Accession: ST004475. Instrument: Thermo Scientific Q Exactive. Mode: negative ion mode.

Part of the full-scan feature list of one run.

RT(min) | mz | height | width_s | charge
7.15 | 483.133 | 5.2e4 | 16 | -
7.18 | 166.014 | 2.2e5 | 20 | -
7.18 | 99.009 | 1.3e5 | 8 | -
7.19 | 140.963 | 3.6e5 | 6 | -
7.19 | 239.077 | 2.1e5 | 19 | 1
7.20 | 193.035 | 2.0e5 | 13 | -
7.20 | 123.858 | 8.5e4 | 16 | -
7.21 | 212.093 | 9.1e4 | 7 | -
7.24 | 122.025 | 9.0e4 | 46 | -
7.24 | 784.149 | 3.4e4 | 10 | -
7.28 | 140.963 | 3.5e5 | 4 | -
7.28 | 125.854 | 6.6e4 | 16 | -
7.30 | 140.963 | 7.1e4 | 5 | -
7.34 | 141.070 | 1.5e5 | 4 | -
7.34 | 176.984 | 4.3e4 | 126 | -
7.34 | 228.932 | 3.4e4 | 24 | -
7.35 | 123.947 | 8.5e4 | 3 | -
7.36 | 141.034 | 2.9e4 | 5 | -
7.37 | 126.056 | 1.3e5 | 195 | -
7.37 | 226.801 | 1.0e5 | 71 | -
7.37 | 175.036 | 3.0e4 | 11 | -
7.40 | 182.009 | 4.1e4 | 13 | -
7.40 | 413.123 | 3.8e4 | 10 | -
7.40 | 206.058 | 3.6e4 | 7 | -
7.40 | 140.998 | 3.2e4 | 35 | -
7.41 | 134.866 | 2.3e5 | 35 | -
7.42 | 169.849 | 9.6e4 | 110 | -
7.43 | 123.858 | 1.0e5 | 19 | -
7.43 | 125.854 | 8.0e4 | 25 | -
7.43 | 288.120 | 7.8e4 | 10 | -
7.43 | 94.030 | 7.7e4 | 15 | -
7.43 | 227.794 | 3.9e4 | 28 | -
7.44 | 141.070 | 3.0e5 | 4 | -
7.44 | 217.836 | 1.1e5 | 130 | -
7.44 | 148.052 | 8.3e4 | 7 | -
7.45 | 141.071 | 3.3e5 | 2 | -
7.45 | 215.838 | 2.6e5 | 131 | -
7.45 | 168.028 | 7.6e4 | 14 | -
7.45 | 250.031 | 5.0e4 | 14 | -
7.46 | 212.835 | 2.9e5 | 57 | -
7.47 | 148.906 | 3.5e5 | 134 | -
7.48 | 140.963 | 7.5e4 | 5 | -
7.49 | 102.056 | 1.7e5 | 14 | -
7.49 | 132.966 | 1.1e5 | 7 | -
7.49 | 125.946 | 5.5e4 | 5 | -
7.49 | 83.050 | 3.4e4 | 10 | -
7.49 | 159.030 | 3.0e4 | 64 | -
7.50 | 214.833 | 2.9e5 | 48 | -
7.50 | 171.848 | 3.4e4 | 80 | -
7.52 | 123.946 | 1.0e5 | 7 | -
7.52 | 125.945 | 7.6e4 | 7 | -
7.53 | 141.071 | 3.5e5 | 6 | -
7.53 | 87.045 | 8.9e4 | 110 | -
7.53 | 181.135 | 4.5e4 | 133 | -
7.55 | 117.010 | 6.7e4 | 8 | -
7.56 | 141.071 | 1.6e5 | 2 | -
7.56 | 120.987 | 2.9e4 | 109 | -
7.57 | 141.071 | 3.2e5 | 4 | -
7.57 | 133.064 | 2.6e5 | 2 | -
7.58 | 140.963 | 3.4e5 | 4 | -
7.58 | 173.057 | 3.3e4 | 14 | -
7.58 | 330.054 | 3.3e4 | 17 | -
7.59 | 133.063 | 3.3e5 | 2 | 1
7.59 | 117.010 | 1.2e5 | 4 | -
7.59 | 321.087 | 1.2e5 | 20 | -
7.59 | 329.062 | 7.1e4 | 17 | -
7.59 | 306.247 | 6.4e4 | 13 | -
7.59 | 403.555 | 4.0e4 | 11 | -
7.60 | 72.993 | 1.1e5 | 16 | -
7.62 | 71.013 | 2.4e5 | 13 | -
7.62 | 350.040 | 1.8e5 | 19 | 1
7.62 | 432.043 | 7.0e4 | 24 | -
7.62 | 372.022 | 6.0e4 | 23 | -
7.62 | 413.170 | 5.1e4 | 17 | -
7.62 | 83.001 | 4.9e4 | 8 | -
7.62 | 353.149 | 4.6e4 | 23 | -
7.62 | 679.106 | 4.3e4 | 11 | -
7.62 | 279.035 | 4.1e4 | 11 | -
7.62 | 217.108 | 3.9e4 | 8 | -
7.62 | 288.066 | 3.8e4 | 11 | -
7.63 | 236.988 | 9.8e4 | 10 | -
7.63 | 307.073 | 5.5e4 | 11 | -
7.63 | 90.028 | 5.5e4 | 29 | -
7.63 | 307.075 | 4.8e4 | 12 | -
7.63 | 635.142 | 3.7e4 | 11 | -
7.63 | 657.124 | 3.0e4 | 13 | -
7.64 | 272.089 | 1.4e5 | 13 | -
7.64 | 297.243 | 4.2e4 | 130 | -
7.64 | 159.011 | 3.7e4 | 11 | -
7.65 | 304.061 | 7.9e4 | 15 | -
7.65 | 95.952 | 6.7e4 | 24 | -
7.65 | 306.249 | 6.1e4 | 13 | -
7.65 | 213.077 | 4.6e4 | 196 | -
7.65 | 211.134 | 3.1e4 | 154 | -
7.66 | 141.071 | 3.3e5 | 4 | -
7.66 | 74.024 | 1.4e5 | 4 | -
7.66 | 410.061 | 8.9e4 | 23 | -
7.67 | 133.063 | 1.7e5 | 3 | -
7.67 | 118.014 | 7.1e4 | 13 | -
7.69 | 79.957 | 1.1e5 | 35 | -
7.69 | 456.004 | 3.0e4 | 18 | -
7.70 | 410.563 | 6.2e4 | 9 | 2
7.70 | 301.217 | 3.3e4 | 104 | -
7.71 | 132.965 | 1.9e5 | 5 | -
7.71 | 100.004 | 6.1e4 | 45 | -
7.71 | 177.092 | 3.3e4 | 125 | -
7.71 | 335.171 | 3.3e4 | 72 | -
7.71 | 326.188 | 2.9e4 | 94 | -
7.72 | 123.946 | 9.1e4 | 13 | -
7.74 | 141.071 | 3.0e5 | 8 | -
7.75 | 114.020 | 6.0e4 | 189 | -
7.81 | 140.963 | 3.2e5 | 7 | -
7.81 | 123.858 | 8.7e4 | 10 | -
7.81 | 125.855 | 6.6e4 | 10 | -
7.84 | 141.071 | 3.1e5 | 4 | -
7.84 | 125.945 | 6.2e4 | 14 | -
7.86 | 223.798 | 2.5e5 | 40 | -
7.86 | 186.103 | 1.8e5 | 197 | -
7.86 | 217.108 | 4.0e4 | 13 | -
7.88 | 123.947 | 8.4e4 | 10 | -
7.90 | 83.050 | 3.3e4 | 9 | -
7.91 | 123.858 | 8.5e4 | 4 | -
7.91 | 132.965 | 6.4e4 | 4 | -
7.91 | 125.855 | 6.3e4 | 4 | -
7.92 | 140.963 | 3.2e5 | 6 | -
7.92 | 160.061 | 7.6e4 | 13 | -
7.93 | 271.228 | 3.2e4 | 108 | -
7.94 | 123.946 | 7.7e4 | 18 | -
7.95 | 141.071 | 2.9e5 | 4 | -
7.95 | 132.966 | 3.7e4 | 5 | -
8.01 | 394.135 | 3.1e4 | 7 | -
8.02 | 140.963 | 3.2e5 | 5 | -
8.05 | 141.070 | 3.2e5 | 10 | -
8.07 | 217.108 | 4.0e4 | 12 | -
8.09 | 293.176 | 8.6e4 | 185 | -
8.09 | 270.942 | 5.8e4 | 41 | -
8.09 | 144.975 | 2.9e4 | 40 | -
8.11 | 182.988 | 3.5e5 | 566 | -
8.12 | 156.998 | 6.1e4 | 7 | -
8.13 | 141.070 | 3.3e5 | 3 | 1
8.14 | 83.049 | 4.3e4 | 9 | -
8.15 | 162.960 | 4.4e4 | 44 | -
8.16 | 140.963 | 3.4e5 | 10 | -
8.16 | 172.961 | 3.0e4 | 48 | -
8.17 | 242.176 | 8.3e4 | 131 | -
8.18 | 141.070 | 2.9e5 | 4 | -
8.18 | 179.038 | 1.6e5 | 13 | -
8.18 | 204.970 | 1.4e5 | 95 | -
8.18 | 387.026 | 2.9e4 | 84 | -
8.20 | 606.074 | 1.6e5 | 9 | 1
8.20 | 302.533 | 7.6e4 | 7 | -
8.20 | 219.562 | 7.4e4 | 5 | -
8.20 | 175.036 | 7.0e4 | 6 | -
8.20 | 628.056 | 3.2e4 | 7 | -
8.21 | 440.132 | 3.2e4 | 5 | -
8.22 | 217.108 | 5.1e4 | 7 | -
8.23 | 125.946 | 5.0e4 | 4 | -
8.23 | 333.155 | 3.4e4 | 50 | -
8.23 | 228.932 | 3.3e4 | 44 | -
8.24 | 123.947 | 7.7e4 | 8 | -
8.25 | 277.129 | 9.8e4 | 93 | -
8.25 | 383.052 | 7.5e4 | 7 | -
8.25 | 245.845 | 6.1e4 | 48 | -
8.27 | 140.963 | 3.5e5 | 2 | -
8.27 | 123.946 | 6.1e4 | 7 | -
8.28 | 413.123 | 6.1e4 | 5 | -
8.28 | 206.058 | 5.8e4 | 5 | -
8.28 | 291.145 | 5.3e4 | 97 | -
8.29 | 136.863 | 2.1e5 | 46 | -
8.29 | 403.555 | 9.3e4 | 6 | 2
8.29 | 125.945 | 5.9e4 | 25 | -
8.29 | 83.049 | 5.7e4 | 34 | -
8.29 | 247.843 | 5.2e4 | 48 | -
8.31 | 304.115 | 6.9e4 | 8 | -
8.31 | 83.001 | 4.9e4 | 4 | -
8.31 | 335.065 | 4.3e4 | 8 | -
8.34 | 84.028 | 1.4e5 | 187 | -
8.34 | 83.001 | 5.6e4 | 10 | -
8.34 | 178.815 | 3.3e4 | 44 | -
8.34 | 156.912 | 3.2e4 | 30 | -
8.35 | 233.103 | 6.1e4 | 169 | -
8.35 | 217.108 | 4.9e4 | 8 | -
8.36 | 103.957 | 2.1e5 | 50 | -
8.36 | 180.923 | 2.0e5 | 30 | -
8.36 | 182.922 | 6.0e4 | 25 | -
8.36 | 245.103 | 5.6e4 | 135 | -
8.36 | 138.860 | 4.4e4 | 41 | -
8.38 | 217.108 | 4.8e4 | 43 | -
8.40 | 118.942 | 9.8e4 | 7 | -
8.40 | 98.964 | 6.8e4 | 6 | -
8.40 | 238.891 | 6.5e4 | 5 | -
8.40 | 97.959 | 6.0e4 | 7 | -
8.40 | 125.855 | 3.8e4 | 11 | -
8.40 | 276.931 | 3.6e4 | 17 | -
8.40 | 322.941 | 3.4e4 | 9 | -
8.40 | 240.938 | 3.3e4 | 9 | -
8.41 | 200.945 | 2.6e5 | 8 | -
8.41 | 178.963 | 1.8e5 | 7 | -
8.41 | 216.909 | 1.3e5 | 4 | -
8.41 | 282.948 | 9.5e4 | 12 | -
8.41 | 231.087 | 7.7e4 | 173 | -
8.41 | 260.873 | 7.2e4 | 6 | -
8.41 | 136.862 | 7.1e4 | 46 | -
8.41 | 194.928 | 5.9e4 | 5 | -
8.41 | 254.949 | 3.0e4 | 5 | -
8.42 | 149.945 | 3.3e5 | 61 | -
8.42 | 271.998 | 5.9e4 | 55 | -
8.42 | 228.799 | 3.1e4 | 46 | -
8.43 | 106.041 | 1.2e5 | 87 | -
8.43 | 105.955 | 1.0e5 | 41 | -
8.44 | 192.988 | 3.7e4 | 10 | -
8.45 | 141.070 | 3.5e5 | 7 | 1
8.46 | 189.052 | 3.2e4 | 7 | -
8.47 | 613.140 | 5.0e4 | 6 | -
8.48 | 123.858 | 5.9e4 | 12 | -
8.49 | 140.963 | 3.4e5 | 10 | 1
8.49 | 151.026 | 6.2e4 | 54 | -
8.52 | 122.033 | 1.8e5 | 183 | -
8.52 | 141.036 | 3.0e4 | 33 | -
8.54 | 270.003 | 1.6e5 | 62 | -
8.55 | 141.071 | 3.3e5 | 7 | -
8.55 | 155.065 | 3.0e4 | 59 | -
8.56 | 179.038 | 1.5e5 | 18 | -
8.57 | 140.963 | 2.1e5 | 9 | -
8.58 | 383.052 | 1.6e5 | 7 | -
8.58 | 428.059 | 4.0e4 | 9 | -
8.58 | 393.541 | 3.5e4 | 7 | -
8.60 | 125.946 | 3.6e4 | 9 | -
8.61 | 219.562 | 8.6e4 | 6 | -
8.61 | 175.025 | 6.0e4 | 8 | -
8.61 | 83.001 | 4.1e4 | 18 | -
8.61 | 766.107 | 3.1e4 | 7 | -
8.62 | 171.006 | 2.9e5 | 9 | 1
8.62 | 203.023 | 1.1e5 | 60 | -
8.62 | 302.533 | 9.4e4 | 7 | 2
8.62 | 628.056 | 4.8e4 | 6 | -
8.62 | 440.132 | 4.4e4 | 6 | -
8.65 | 141.071 | 3.1e5 | 3 | -
8.65 | 123.946 | 4.8e4 | 15 | -
8.65 | 121.072 | 3.0e4 | 58 | -
8.71 | 217.072 | 5.0e4 | 15 | -
8.72 | 218.006 | 1.7e5 | 52 | -
8.72 | 540.053 | 1.6e5 | 8 | 1
8.73 | 744.104 | 4.2e4 | 7 | -
8.74 | 203.056 | 6.8e4 | 45 | -
8.74 | 684.084 | 3.8e4 | 10 | -
8.76 | 179.038 | 1.5e5 | 28 | -
8.77 | 140.963 | 3.1e5 | 12 | -
8.78 | 157.872 | 3.6e4 | 11 | -
8.78 | 229.012 | 3.5e4 | 11 | -
8.79 | 219.007 | 3.4e4 | 50 | -
8.80 | 141.071 | 2.9e5 | 8 | -
8.82 | 299.006 | 9.2e4 | 50 | -
8.82 | 337.001 | 5.5e4 | 10 | -
8.82 | 161.936 | 4.5e4 | 13 | -
8.82 | 221.060 | 4.1e4 | 14 | -
8.82 | 187.905 | 3.0e4 | 22 | -
8.83 | 323.028 | 1.2e5 | 8 | -
8.84 | 148.906 | 9.8e4 | 16 | -
8.84 | 100.926 | 6.7e4 | 19 | -
8.86 | 159.939 | 1.7e5 | 17 | -
8.86 | 144.916 | 5.0e4 | 22 | -
8.86 | 118.927 | 5.0e4 | 16 | -
8.87 | 92.025 | 5.5e4 | 59 | -
8.87 | 142.925 | 3.4e4 | 14 | -
8.88 | 613.140 | 7.6e4 | 6 | 1
8.88 | 220.996 | 5.3e4 | 53 | -
8.89 | 140.963 | 2.9e5 | 6 | -
8.89 | 256.996 | 4.1e4 | 38 | -
8.91 | 173.009 | 2.6e5 | 7 | 1
8.92 | 174.992 | 2.8e5 | 57 | -
8.92 | 587.029 | 3.0e4 | 8 | -
8.93 | 571.068 | 2.0e5 | 8 | 1
8.94 | 565.047 | 2.1e5 | 8 | 1
8.94 | 568.057 | 7.7e4 | 8 | 1
8.95 | 132.982 | 4.7e4 | 38 | -
9.00 | 165.019 | 2.2e5 | 14 | 1
9.03 | 205.072 | 1.3e5 | 10 | -
9.03 | 175.061 | 1.2e5 | 62 | -
9.03 | 445.053 | 4.6e4 | 7 | -
9.04 | 198.954 | 7.1e4 | 37 | -
9.05 | 161.045 | 2.3e5 | 12 | 1
9.07 | 173.045 | 1.3e5 | 171 | -
9.08 | 131.035 | 2.3e5 | 10 | -
9.08 | 98.972 | 2.0e5 | 11 | -
9.08 | 189.040 | 8.0e4 | 24 | -
9.08 | 280.957 | 4.9e4 | 30 | -
9.08 | 297.107 | 3.8e4 | 6 | -
9.09 | 275.125 | 2.9e5 | 6 | 1
9.09 | 129.019 | 2.3e5 | 21 | -
9.09 | 96.976 | 2.1e5 | 18 | -
9.09 | 304.061 | 4.9e4 | 6 | -
9.10 | 156.997 | 4.8e4 | 16 | -
9.10 | 123.027 | 3.4e4 | 23 | -
9.10 | 83.050 | 3.3e4 | 6 | -
9.11 | 140.963 | 2.0e5 | 3 | -
9.11 | 191.056 | 8.5e4 | 21 | -
9.11 | 162.893 | 5.3e4 | 18 | -
9.11 | 83.001 | 4.2e4 | 13 | -
9.12 | 237.871 | 3.8e4 | 15 | -
9.13 | 410.563 | 3.9e4 | 5 | -
9.13 | 118.023 | 3.7e4 | 13 | -
9.13 | 160.893 | 3.6e4 | 16 | -
9.14 | 177.040 | 6.0e4 | 26 | -
9.14 | 83.049 | 4.4e4 | 29 | -
9.15 | 83.001 | 3.9e4 | 6 | -
9.15 | 234.872 | 3.6e4 | 16 | -
9.15 | 156.895 | 3.3e4 | 18 | -
9.16 | 141.071 | 2.0e5 | 8 | -
9.16 | 240.871 | 5.9e4 | 15 | -
9.16 | 238.870 | 4.2e4 | 16 | -
9.17 | 179.038 | 1.7e5 | 19 | -
9.17 | 175.025 | 1.2e5 | 18 | -
9.17 | 159.894 | 3.5e4 | 19 | -
9.17 | 157.014 | 3.4e4 | 11 | -
9.18 | 76.970 | 6.5e4 | 133 | -
9.19 | 193.026 | 1.5e5 | 3 | -
9.20 | 448.004 | 1.2e5 | 8 | -
9.20 | 259.022 | 7.0e4 | 7 | -
9.20 | 95.980 | 5.1e4 | 124 | -
9.20 | 118.933 | 3.0e4 | 11 | -
9.21 | 136.892 | 1.9e5 | 11 | -
9.21 | 236.953 | 1.1e5 | 11 | -
9.21 | 154.947 | 9.2e4 | 161 | -
9.21 | 161.936 | 7.7e4 | 9 | -
9.21 | 168.043 | 3.9e4 | 14 | -
9.22 | 195.906 | 2.8e5 | 10 | 1
9.22 | 140.964 | 1.9e5 | 11 | -
9.22 | 114.934 | 1.6e5 | 11 | -
9.22 | 192.911 | 8.6e4 | 10 | -
9.22 | 142.925 | 5.7e4 | 10 | -
9.22 | 340.924 | 3.1e4 | 20 | -
9.23 | 117.929 | 3.4e5 | 12 | -
9.23 | 118.927 | 8.9e4 | 12 | -
9.23 | 135.895 | 6.2e4 | 11 | -
9.23 | 132.924 | 4.3e4 | 11 | -
9.24 | 174.934 | 6.3e4 | 12 | -
9.24 | 156.944 | 5.8e4 | 11 | -
9.25 | 159.939 | 2.7e5 | 10 | -
9.25 | 232.979 | 3.4e4 | 51 | -
9.26 | 116.888 | 4.0e4 | 11 | -
9.27 | 115.921 | 1.3e5 | 11 | -
9.27 | 252.987 | 4.5e4 | 5 | -
9.27 | 282.958 | 4.5e4 | 3 | -
9.28 | 205.035 | 1.3e5 | 4 | -
9.28 | 161.914 | 8.3e4 | 10 | -
9.28 | 260.976 | 5.8e4 | 7 | -
9.28 | 164.021 | 3.6e4 | 10 | -
9.28 | 196.904 | 3.3e4 | 8 | -
9.29 | 505.978 | 1.6e5 | 7 | 1
9.29 | 216.854 | 1.1e5 | 8 | -
9.29 | 293.997 | 8.5e4 | 2 | -
9.29 | 156.998 | 7.9e4 | 25 | -
9.29 | 171.910 | 6.9e4 | 10 | -
9.29 | 297.000 | 5.3e4 | 2 | -
9.29 | 235.046 | 4.7e4 | 12 | -
9.29 | 337.040 | 4.7e4 | 3 | -
9.29 | 298.931 | 4.6e4 | 4 | -
9.29 | 322.044 | 4.4e4 | 6 | -
9.29 | 161.009 | 4.3e4 | 9 | -
9.29 | 135.051 | 3.0e4 | 73 | -
9.30 | 169.985 | 3.4e5 | 8 | -
9.30 | 166.975 | 3.1e5 | 7 | 1
9.30 | 336.887 | 7.7e4 | 4 | -
9.30 | 186.992 | 5.9e4 | 2 | -
9.30 | 272.883 | 3.7e4 | 8 | -
9.30 | 217.016 | 3.5e4 | 4 | -
9.31 | 274.872 | 1.3e5 | 3 | -
9.31 | 226.830 | 3.4e4 | 5 | -
9.32 | 269.910 | 3.0e5 | 4 | -
9.32 | 266.900 | 2.7e5 | 4 | 1
9.32 | 287.921 | 2.2e5 | 4 | -
9.32 | 284.911 | 1.9e5 | 4 | -
9.32 | 264.942 | 6.5e4 | 4 | -
9.32 | 180.900 | 3.8e4 | 6 | -
9.33 | 296.820 | 1.4e5 | 3 | 1
9.33 | 152.986 | 1.4e5 | 6 | -
9.33 | 158.916 | 1.1e5 | 4 | -
9.33 | 267.952 | 8.8e4 | 3 | -
9.33 | 285.963 | 8.1e4 | 5 | -
9.33 | 282.953 | 6.5e4 | 4 | -
9.33 | 194.927 | 6.2e4 | 4 | -
9.33 | 267.962 | 5.0e4 | 6 | -
9.33 | 264.952 | 4.6e4 | 5 | -
9.33 | 532.840 | 4.3e4 | 4 | -
9.34 | 523.998 | 9.2e4 | 6 | -
9.34 | 312.172 | 3.7e4 | 6 | -
9.34 | 219.011 | 3.6e4 | 5 | -
9.34 | 330.870 | 3.2e4 | 2 | -
9.35 | 338.066 | 8.4e4 | 6 | -
9.35 | 210.992 | 7.6e4 | 9 | -
9.35 | 227.202 | 4.6e4 | 172 | -
9.35 | 380.939 | 4.3e4 | 4 | -
9.35 | 496.108 | 3.3e4 | 4 | -
9.35 | 326.187 | 3.3e4 | 6 | -
9.36 | 198.893 | 1.8e5 | 11 | -
9.36 | 285.972 | 1.6e5 | 9 | -
9.36 | 179.884 | 9.7e4 | 10 | -
9.36 | 176.890 | 6.1e4 | 8 | -
9.36 | 114.020 | 6.0e4 | 6 | -
